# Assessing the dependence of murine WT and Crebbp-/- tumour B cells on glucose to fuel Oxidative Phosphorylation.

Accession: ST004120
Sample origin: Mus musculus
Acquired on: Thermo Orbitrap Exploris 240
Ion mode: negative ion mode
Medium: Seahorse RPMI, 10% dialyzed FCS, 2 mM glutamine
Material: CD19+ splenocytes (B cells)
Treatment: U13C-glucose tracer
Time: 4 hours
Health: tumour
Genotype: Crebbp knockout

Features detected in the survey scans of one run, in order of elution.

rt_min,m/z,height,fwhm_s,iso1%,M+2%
3.65,338.037,8.9e4,7,-,-
3.65,375.159,4.5e4,10,-,-
3.66,164.072,7.8e5,11,11,-
3.71,243.062,6.1e4,10,-,-
3.71,248.079,3.7e4,10,-,-
3.72,311.075,6.7e4,10,-,-
3.74,306.058,1.1e5,9,-,-
3.74,102.038,4.3e4,360,-,-
3.75,91.040,2.3e5,16,-,-
3.75,484.164,1.1e5,9,-,-
3.77,146.966,2.4e5,8,-,-
3.77,251.032,2.3e5,9,-,-
3.77,235.954,2.0e5,15,-,-
3.77,445.202,5.5e4,19,-,-
3.77,695.252,4.3e4,11,-,-
3.77,236.005,4.2e4,18,-,-
3.77,107.036,4.1e4,14,-,-
3.79,273.076,6.4e5,10,8,5
3.79,339.927,6.6e4,11,-,-
3.79,291.024,4.0e4,9,-,-
3.79,254.076,3.7e4,13,-,-
3.80,165.058,1.2e5,39,-,-
3.80,189.004,6.6e4,19,-,-
3.80,462.120,3.7e4,11,-,-
3.82,444.199,2.3e5,19,-,-
3.82,313.931,8.4e4,16,-,-
3.83,106.041,2.4e5,7,-,-
3.88,79.958,9.3e4,33,-,-
3.91,141.021,3.7e4,137,-,-
3.93,126.905,1.5e5,39,-,-
3.93,167.066,5.5e4,43,-,-
3.94,152.002,1.9e5,10,-,-
4.00,681.249,4.0e4,15,-,-
4.02,426.135,1.1e5,15,-,-
4.02,659.267,9.7e4,18,30,-
4.02,237.088,9.2e4,14,-,-
4.02,470.161,4.8e4,12,-,-
4.02,437.053,3.7e4,12,-,-
4.03,489.034,6.0e4,15,-,-
4.03,299.066,3.8e4,16,-,-
4.03,312.972,3.8e4,37,-,-
4.05,448.179,5.8e5,15,18,10
4.05,259.073,2.2e5,14,10,-
4.05,475.190,6.6e4,10,-,-
4.05,272.883,6.3e4,34,-,-
4.07,411.057,5.9e5,14,9,10
4.07,497.172,4.3e4,11,-,-
4.08,388.116,4.0e4,17,-,-
4.10,194.119,4.3e4,152,-,-
4.11,170.997,7.7e5,12,-,-
4.11,149.108,6.5e5,8,-,-
4.11,130.042,6.2e4,14,-,-
4.16,165.058,1.2e5,20,-,-
4.19,106.041,3.1e5,4,-,-
4.19,550.211,7.7e4,16,-,-
4.20,140.986,6.7e4,14,-,-
4.20,169.060,4.4e4,199,-,-
4.20,131.045,3.8e4,18,-,-
4.20,510.246,3.8e4,18,-,-
4.22,339.123,3.9e5,16,16,-
4.22,155.010,1.3e5,13,15,-
4.22,317.079,1.3e5,20,14,-
4.22,379.978,6.1e4,13,-,-
4.22,150.017,5.4e4,15,-,-
4.24,303.997,4.7e4,14,-,-
4.24,279.060,4.6e4,15,-,-
4.25,111.020,7.5e4,27,-,-
4.25,302.999,5.4e4,19,-,-
4.27,302.001,6.1e5,19,-,-
4.27,217.083,3.9e4,15,-,-
4.28,220.093,1.9e5,14,-,-
4.33,304.053,5.3e4,13,-,-
4.34,170.997,7.5e5,9,-,-
4.36,169.098,6.9e5,47,-,-
4.36,106.041,4.8e5,4,-,-
4.36,82.041,5.2e4,6,-,-
4.36,92.025,4.1e4,42,-,-
4.36,105.046,4.0e4,59,-,-
4.36,225.044,3.7e4,229,-,-
4.47,165.058,1.0e5,7,-,-
4.47,248.057,5.6e4,14,-,-
4.50,624.284,8.1e4,20,30,-
4.51,270.102,3.1e5,18,12,-
4.51,202.108,6.3e4,18,-,-
4.51,453.152,4.2e4,16,-,-
4.53,149.108,6.3e5,123,-,-
4.53,166.058,7.3e4,47,-,-
4.53,264.109,5.0e4,16,-,-
4.53,158.119,4.9e4,15,-,-
4.53,160.098,4.4e4,16,-,-
4.55,348.091,5.6e4,17,-,-
4.61,144.975,4.0e4,31,-,-
4.61,530.275,3.9e4,15,-,-
4.62,73.030,5.5e5,88,-,-
4.64,187.072,1.3e5,17,-,-
4.66,124.991,1.8e5,13,-,-
4.66,176.010,1.2e5,122,-,-
4.67,72.009,5.2e4,283,-,-
4.69,178.072,2.1e5,14,-,-
4.69,116.072,2.1e5,16,-,-
4.69,283.133,7.6e4,12,-,-
4.69,146.046,6.1e4,22,-,-
4.70,106.041,3.0e5,7,-,-
4.72,189.040,3.9e5,16,8,-
4.72,300.026,4.6e4,261,-,-
4.72,389.097,4.2e4,16,-,-
4.73,238.095,2.4e5,12,20,9
4.73,145.053,1.1e5,10,-,-
4.73,408.200,5.2e4,12,-,-
4.73,233.078,4.5e4,15,-,-
4.75,301.090,1.4e5,13,24,-
4.75,538.247,1.0e5,18,-,-
4.75,237.091,7.5e4,11,-,-
4.76,209.024,5.4e4,12,-,-
4.76,298.080,5.3e4,11,-,-
4.76,274.071,3.8e4,11,-,-
4.78,235.085,8.1e4,12,-,-
4.78,304.053,4.3e4,16,-,-
4.80,170.997,7.6e5,21,-,-
4.81,106.041,5.7e5,4,-,-
4.81,109.041,1.7e5,5,-,-
4.81,83.025,1.3e5,5,-,-
4.81,91.030,7.1e4,5,-,-
4.81,123.056,4.3e4,83,-,-
4.81,105.046,4.3e4,57,-,-
4.84,165.058,1.2e5,7,-,-
4.86,116.929,3.3e5,4,-,-
4.87,169.098,7.2e5,6,-,-
4.89,470.009,1.5e5,179,-,-
4.89,165.021,5.7e4,10,-,-
4.89,257.925,4.2e4,114,-,-
4.92,148.044,3.4e5,12,-,-
4.92,322.009,2.2e5,13,-,-
4.94,359.132,6.3e4,13,-,-
4.95,410.042,1.0e5,200,-,-
4.95,298.914,8.7e4,188,-,-
4.98,372.971,1.0e5,63,-,-
4.98,491.991,6.9e4,82,-,-
4.98,603.119,5.7e4,84,-,-
4.98,469.012,4.2e4,97,-,-
5.01,392.031,8.0e4,190,-,-
5.03,314.128,4.2e4,12,-,-
5.05,411.090,7.5e4,67,-,-
5.11,106.041,1.9e5,6,-,-
5.11,107.036,5.1e4,8,-,-
5.11,228.018,4.6e4,16,-,-
5.12,183.082,1.4e5,4,-,-
5.12,380.186,8.1e4,112,-,-
5.12,312.172,4.5e4,163,-,-
5.12,339.254,3.8e4,116,-,-
5.15,206.077,4.9e4,17,-,-
5.15,165.021,3.8e4,8,-,-
5.17,166.060,5.0e4,7,-,-
5.19,625.258,6.5e4,13,-,-
5.19,392.126,6.4e4,12,-,-
5.19,377.048,6.3e4,12,-,-
5.20,169.098,7.8e5,6,-,-
5.20,414.170,2.3e5,13,23,-
5.20,225.065,8.5e4,12,-,-
5.20,436.165,4.1e4,120,-,-
5.26,272.883,3.3e5,4,-,-
5.26,195.906,2.0e5,4,-,-
5.26,79.957,1.0e5,52,-,-
5.26,166.050,7.9e4,73,-,-
5.28,358.880,3.8e4,94,-,-
5.34,165.058,1.2e5,33,-,-
5.34,358.142,4.9e4,93,-,-
5.36,106.041,6.0e5,4,-,-
5.36,83.025,2.0e5,4,-,-
5.36,91.030,8.6e4,4,-,-
5.36,92.025,7.3e4,7,-,-
5.36,82.041,5.0e4,7,-,-
5.39,151.026,4.0e4,13,-,-
5.40,79.957,9.1e4,14,-,-
5.42,106.041,3.6e5,4,-,-
5.42,76.970,3.4e5,206,-,-
5.42,174.955,6.9e4,71,-,-
5.42,166.061,4.7e4,24,-,-
5.42,127.051,4.3e4,167,-,-
5.44,242.078,9.0e4,8,-,-
5.47,136.991,1.0e5,150,-,-
5.47,681.097,4.2e4,45,-,-
5.47,266.038,3.8e4,57,-,-
5.48,312.972,4.8e4,90,-,-
5.48,654.238,4.7e4,80,-,-
5.48,155.046,4.1e4,18,-,-
5.48,843.344,3.8e4,77,-,-
5.50,173.057,2.0e5,15,-,-
5.50,350.095,5.2e4,103,-,-
5.50,259.130,4.4e4,13,-,-
5.50,240.022,4.0e4,50,-,-
5.51,633.260,4.5e4,86,-,-
5.54,395.090,5.4e4,83,-,-
5.54,184.109,5.0e4,84,-,-
5.56,154.947,1.8e5,78,-,-
5.56,165.058,1.1e5,13,-,-
5.56,173.958,1.1e5,78,-,-
5.56,243.062,5.5e4,11,-,-
5.56,313.931,4.5e4,78,-,-
5.59,166.059,7.0e4,131,-,-
